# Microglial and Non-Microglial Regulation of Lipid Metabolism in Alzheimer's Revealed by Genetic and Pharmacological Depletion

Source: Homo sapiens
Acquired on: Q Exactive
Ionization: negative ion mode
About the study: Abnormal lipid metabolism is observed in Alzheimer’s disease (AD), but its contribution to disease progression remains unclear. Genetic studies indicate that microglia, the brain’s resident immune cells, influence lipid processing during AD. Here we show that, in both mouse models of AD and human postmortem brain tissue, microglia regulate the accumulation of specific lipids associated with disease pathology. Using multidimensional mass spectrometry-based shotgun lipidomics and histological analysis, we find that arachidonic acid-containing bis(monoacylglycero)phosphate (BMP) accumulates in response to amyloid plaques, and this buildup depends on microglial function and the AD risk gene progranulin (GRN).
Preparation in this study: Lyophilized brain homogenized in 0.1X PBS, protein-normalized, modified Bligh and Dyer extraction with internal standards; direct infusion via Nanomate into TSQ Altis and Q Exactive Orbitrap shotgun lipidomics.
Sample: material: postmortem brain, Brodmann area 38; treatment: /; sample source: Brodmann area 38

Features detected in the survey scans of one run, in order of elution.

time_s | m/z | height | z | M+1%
147 | 976.921 | 7.5e4 | - | -
147 | 719.482 | 7.4e4 | - | -
147 | 806.564 | 6.6e4 | - | -
147 | 889.553 | 5.9e4 | - | -
147 | 935.660 | 5.8e4 | - | -
147 | 607.883 | 5.0e4 | - | -
147 | 894.616 | 6.4e4 | - | -
148 | 745.552 | 4.8e4 | - | -
148 | 847.637 | 3.9e4 | - | -
148 | 715.468 | 7.5e4 | - | -
148 | 879.599 | 7.2e4 | - | -
148 | 558.309 | 4.9e4 | - | -
149 | 630.372 | 6.5e4 | - | -
149 | 759.495 | 6.9e4 | - | -
149 | 580.860 | 6.2e4 | - | -
149 | 659.398 | 4.1e4 | - | -
150 | 581.868 | 6.5e4 | - | -
150 | 660.948 | 6.4e4 | - | -
150 | 872.530 | 5.1e4 | - | -
150 | 701.485 | 7.6e4 | - | -
150 | 593.231 | 6.5e4 | - | -
150 | 596.351 | 5.9e4 | - | -
150 | 773.988 | 5.1e4 | - | -
150 | 844.598 | 4.8e4 | - | -
150 | 723.451 | 4.7e4 | - | -
151 | 645.906 | 6.6e4 | - | -
151 | 723.511 | 4.7e4 | - | -
151 | 709.457 | 6.1e4 | - | -
151 | 595.910 | 6.1e4 | - | -
151 | 824.931 | 6.0e4 | - | -
151 | 778.895 | 5.7e4 | - | -
151 | 741.011 | 5.3e4 | - | -
151 | 620.860 | 4.6e4 | - | -
152 | 890.924 | 7.5e4 | 1 | 82
152 | 672.875 | 7.3e4 | - | -
152 | 828.891 | 7.1e4 | - | -
152 | 750.930 | 6.9e4 | - | -
152 | 803.535 | 6.9e4 | - | -
152 | 879.493 | 6.5e4 | - | -
152 | 724.940 | 6.4e4 | - | -
152 | 936.930 | 6.2e4 | - | -
152 | 862.646 | 6.2e4 | - | -
152 | 780.944 | 6.1e4 | - | -
152 | 968.936 | 5.9e4 | - | -
152 | 856.562 | 5.8e4 | - | -
152 | 856.923 | 5.7e4 | - | -
152 | 609.483 | 4.7e4 | - | -
152 | 650.937 | 7.6e4 | - | -
152 | 607.884 | 7.5e4 | - | -
152 | 885.587 | 6.8e4 | - | -
152 | 796.512 | 6.8e4 | - | -
152 | 859.422 | 6.5e4 | - | -
152 | 861.887 | 5.3e4 | - | -
153 | 884.594 | 7.3e4 | - | -
153 | 876.928 | 7.0e4 | - | -
153 | 601.947 | 6.5e4 | - | -
153 | 551.951 | 6.1e4 | - | -
153 | 712.434 | 5.6e4 | - | -
154 | 843.427 | 7.2e4 | - | -
154 | 800.926 | 7.0e4 | - | -
154 | 817.529 | 6.8e4 | - | -
154 | 793.431 | 6.4e4 | - | -
154 | 870.939 | 5.8e4 | - | -
154 | 697.958 | 5.2e4 | - | -
154 | 788.575 | 7.1e4 | - | -
154 | 930.626 | 6.8e4 | - | -
154 | 566.518 | 6.3e4 | - | -
154 | 892.637 | 6.0e4 | - | -
154 | 841.926 | 5.8e4 | - | -
155 | 718.460 | 7.7e4 | - | -
155 | 871.562 | 6.6e4 | - | -
155 | 744.511 | 6.3e4 | - | -
155 | 994.935 | 5.2e4 | - | -
155 | 893.423 | 4.5e4 | - | -
156 | 826.671 | 7.6e4 | - | -
156 | 618.875 | 7.0e4 | - | -
156 | 791.932 | 6.9e4 | - | -
156 | 709.958 | 6.6e4 | - | -
156 | 684.581 | 6.4e4 | - | -
157 | 699.490 | 6.8e4 | - | -
157 | 877.619 | 6.5e4 | - | -
157 | 580.860 | 6.2e4 | - | -
157 | 788.499 | 7.6e4 | - | -
157 | 876.928 | 7.4e4 | - | -
157 | 700.933 | 7.0e4 | - | -
157 | 754.532 | 6.8e4 | - | -
157 | 889.554 | 6.6e4 | - | -
157 | 673.388 | 6.5e4 | - | -
157 | 957.781 | 6.2e4 | - | -
159 | 575.952 | 7.3e4 | - | -
159 | 723.510 | 6.0e4 | - | -
160 | 780.944 | 6.1e4 | - | -
160 | 850.922 | 6.0e4 | - | -
160 | 732.475 | 7.7e4 | - | -
160 | 743.481 | 6.0e4 | - | -
160 | 566.518 | 5.9e4 | - | -
160 | 824.570 | 5.4e4 | - | -
161 | 773.988 | 7.5e4 | - | -
161 | 630.535 | 7.4e4 | - | -
161 | 643.549 | 7.3e4 | - | -
161 | 968.935 | 6.6e4 | - | -
161 | 741.936 | 6.5e4 | - | -
161 | 803.535 | 6.2e4 | - | -
161 | 771.388 | 7.4e4 | - | -
161 | 995.550 | 6.0e4 | - | -
162 | 839.590 | 6.4e4 | - | -
162 | 890.924 | 6.2e4 | - | -
162 | 603.317 | 5.3e4 | - | -
162 | 673.388 | 5.5e4 | - | -
162 | 724.522 | 5.3e4 | - | -
162 | 930.626 | 4.6e4 | - | -
163 | 894.616 | 7.5e4 | - | -
163 | 893.529 | 6.8e4 | - | -
163 | 843.510 | 6.5e4 | - | -
163 | 872.529 | 6.1e4 | - | -
163 | 762.514 | 5.6e4 | - | -
163 | 828.569 | 5.5e4 | - | -
163 | 760.541 | 7.3e4 | - | -
163 | 826.671 | 7.0e4 | - | -
163 | 809.566 | 6.6e4 | - | -
163 | 717.520 | 6.6e4 | - | -
163 | 943.796 | 5.0e4 | - | -
164 | 857.566 | 6.1e4 | - | -
164 | 827.556 | 5.9e4 | - | -
164 | 879.493 | 5.6e4 | - | -
164 | 909.922 | 5.0e4 | - | -
165 | 843.427 | 6.7e4 | - | -
165 | 826.427 | 7.5e4 | - | -
165 | 672.875 | 7.4e4 | - | -
165 | 845.639 | 7.0e4 | - | -
165 | 908.529 | 5.8e4 | - | -
166 | 738.954 | 6.6e4 | - | -
166 | 617.867 | 6.5e4 | - | -
166 | 699.490 | 5.9e4 | - | -
166 | 630.535 | 4.7e4 | - | -
166 | 791.931 | 7.1e4 | - | -
166 | 702.509 | 6.8e4 | - | -
167 | 709.457 | 7.7e4 | - | -
167 | 771.529 | 7.6e4 | - | -
167 | 889.554 | 6.8e4 | - | -
167 | 591.224 | 6.1e4 | - | -
167 | 631.467 | 6.0e4 | - | -
167 | 724.444 | 5.9e4 | - | -
167 | 583.467 | 5.1e4 | - | -
167 | 674.478 | 6.4e4 | - | -
167 | 842.498 | 5.3e4 | - | -
168 | 780.944 | 6.7e4 | - | -
168 | 824.569 | 6.0e4 | - | -
168 | 902.595 | 5.9e4 | - | -
168 | 659.442 | 4.9e4 | - | -
168 | 724.940 | 7.2e4 | - | -
168 | 871.562 | 5.7e4 | - | -
168 | 762.515 | 5.5e4 | - | -
169 | 672.875 | 6.6e4 | - | -
169 | 601.947 | 6.2e4 | - | -
170 | 941.914 | 7.2e4 | - | -
170 | 647.612 | 7.2e4 | - | -
170 | 566.948 | 6.9e4 | - | -
170 | 760.542 | 5.6e4 | - | -
171 | 898.500 | 7.3e4 | - | -
171 | 618.875 | 7.2e4 | - | -
171 | 684.581 | 6.9e4 | - | -
171 | 854.574 | 7.0e4 | - | -
171 | 844.599 | 6.8e4 | - | -
171 | 602.513 | 5.9e4 | - | -
171 | 754.532 | 5.9e4 | - | -
172 | 808.659 | 7.7e4 | - | -
172 | 915.580 | 7.5e4 | - | -
172 | 566.518 | 6.7e4 | - | -
172 | 752.842 | 6.1e4 | - | -
172 | 976.921 | 6.0e4 | - | -
173 | 702.509 | 7.5e4 | - | -
173 | 717.521 | 7.2e4 | - | -
173 | 736.387 | 5.8e4 | - | -
173 | 783.531 | 4.9e4 | - | -
173 | 741.935 | 6.4e4 | - | -
173 | 876.423 | 6.2e4 | - | -
173 | 879.493 | 6.0e4 | - | -
173 | 744.511 | 5.8e4 | - | -
173 | 721.457 | 5.5e4 | - | -
174 | 884.594 | 7.4e4 | - | -
174 | 591.224 | 6.4e4 | - | -
174 | 870.938 | 5.3e4 | - | -
175 | 726.434 | 7.0e4 | - | -
175 | 709.365 | 5.9e4 | - | -
175 | 790.495 | 5.1e4 | - | -
175 | 810.938 | 5.9e4 | - | -
175 | 754.532 | 5.8e4 | - | -
175 | 843.509 | 5.2e4 | - | -
176 | 647.612 | 6.4e4 | - | -
176 | 767.513 | 6.1e4 | - | -
176 | 684.939 | 5.5e4 | - | -
176 | 885.599 | 4.6e4 | - | -
176 | 560.471 | 4.5e4 | - | -
176 | 650.937 | 7.3e4 | - | -
176 | 902.595 | 6.6e4 | - | -
176 | 678.902 | 6.5e4 | - | -
177 | 764.003 | 6.5e4 | - | -
177 | 809.566 | 6.1e4 | - | -
177 | 872.530 | 7.4e4 | - | -
178 | 724.426 | 6.0e4 | - | -
179 | 818.576 | 7.4e4 | - | -
179 | 854.575 | 6.7e4 | - | -
179 | 857.566 | 6.1e4 | - | -
180 | 893.530 | 6.9e4 | - | -
180 | 943.795 | 5.5e4 | - | -
180 | 979.556 | 5.3e4 | - | -
181 | 783.531 | 6.7e4 | - | -
181 | 827.557 | 6.8e4 | - | -
181 | 995.550 | 6.3e4 | - | -
182 | 717.520 | 5.6e4 | - | -
182 | 936.930 | 6.9e4 | - | -
182 | 908.529 | 6.6e4 | - | -
182 | 582.372 | 6.4e4 | - | -
182 | 870.550 | 5.5e4 | - | -
183 | 884.594 | 7.4e4 | - | -
183 | 645.907 | 6.2e4 | - | -
183 | 626.441 | 5.8e4 | - | -
183 | 892.637 | 5.4e4 | - | -
183 | 993.416 | 7.1e4 | - | -
185 | 979.556 | 5.2e4 | - | -
185 | 843.510 | 6.6e4 | - | -
187 | 828.892 | 6.2e4 | - | -
187 | 809.566 | 7.2e4 | - | -
187 | 817.528 | 7.1e4 | - | -
188 | 938.825 | 7.2e4 | - | -
188 | 889.555 | 7.4e4 | - | -
188 | 818.576 | 7.3e4 | - | -
188 | 870.938 | 6.1e4 | - | -
189 | 821.546 | 7.0e4 | - | -
189 | 591.224 | 6.4e4 | - | -
189 | 893.530 | 6.2e4 | - | -
189 | 607.884 | 6.0e4 | - | -
189 | 744.511 | 5.7e4 | - | -
189 | 908.529 | 6.1e4 | - | -
190 | 781.513 | 7.0e4 | - | -
190 | 879.493 | 6.4e4 | - | -
190 | 581.868 | 7.3e4 | - | -
196 | 586.859 | 6.7e4 | - | -
196 | 721.496 | 7.7e4 | - | -
196 | 967.916 | 7.6e4 | - | -
199 | 768.541 | 7.6e4 | - | -
199 | 826.509 | 7.2e4 | - | -
199 | 868.426 | 6.9e4 | - | -
199 | 844.555 | 6.6e4 | - | -
200 | 640.943 | 7.2e4 | - | -
203 | 752.553 | 7.6e4 | - | -
203 | 752.842 | 7.6e4 | - | -
204 | 595.884 | 7.6e4 | - | -
204 | 581.868 | 7.3e4 | - | -
206 | 611.499 | 7.2e4 | - | -
207 | 872.530 | 7.0e4 | - | -
208 | 874.923 | 6.3e4 | - | -
208 | 828.891 | 7.6e4 | - | -
209 | 839.590 | 6.7e4 | - | -
210 | 883.919 | 7.1e4 | - | -
211 | 844.599 | 7.3e4 | - | -
211 | 948.833 | 6.9e4 | - | -
213 | 894.617 | 6.7e4 | - | -
213 | 990.916 | 6.0e4 | - | -
215 | 885.599 | 7.3e4 | - | -
215 | 699.491 | 6.2e4 | - | -
216 | 974.823 | 7.3e4 | - | -
217 | 778.532 | 7.5e4 | - | -
217 | 830.584 | 7.1e4 | - | -
217 | 847.545 | 6.7e4 | - | -
217 | 863.613 | 6.6e4 | - | -
217 | 828.569 | 6.5e4 | - | -
219 | 795.529 | 6.7e4 | - | -
219 | 995.550 | 6.6e4 | - | -
220 | 900.919 | 5.2e4 | - | -
220 | 756.511 | 5.7e4 | - | -
221 | 607.883 | 7.4e4 | - | -
221 | 750.930 | 5.9e4 | - | -
222 | 885.598 | 5.9e4 | - | -
222 | 795.529 | 7.5e4 | - | -
222 | 783.494 | 7.0e4 | - | -
222 | 773.546 | 6.4e4 | - | -
224 | 726.365 | 7.6e4 | - | -
224 | 736.387 | 7.2e4 | - | -
225 | 876.928 | 7.3e4 | - | -
225 | 976.920 | 6.6e4 | - | -
226 | 709.958 | 7.5e4 | - | -
226 | 825.658 | 6.8e4 | - | -
226 | 790.495 | 6.2e4 | - | -
226 | 797.509 | 6.1e4 | - | -
227 | 805.600 | 7.4e4 | - | -
227 | 778.534 | 7.3e4 | - | -
227 | 894.617 | 6.0e4 | - | -
229 | 729.557 | 6.9e4 | - | -
230 | 607.883 | 7.6e4 | - | -
230 | 682.439 | 7.0e4 | - | -
230 | 974.823 | 6.8e4 | - | -
230 | 701.485 | 5.4e4 | - | -
231 | 602.514 | 6.0e4 | - | -
231 | 611.498 | 7.2e4 | - | -
232 | 869.602 | 7.1e4 | - | -
233 | 591.224 | 6.8e4 | - | -
233 | 766.563 | 6.2e4 | - | -
233 | 847.637 | 7.3e4 | - | -
233 | 643.442 | 6.7e4 | - | -
234 | 754.568 | 6.5e4 | - | -
234 | 665.182 | 5.3e4 | - | -
235 | 626.522 | 6.3e4 | - | -
236 | 667.938 | 6.5e4 | - | -
238 | 860.592 | 7.5e4 | - | -
238 | 588.274 | 7.1e4 | - | -
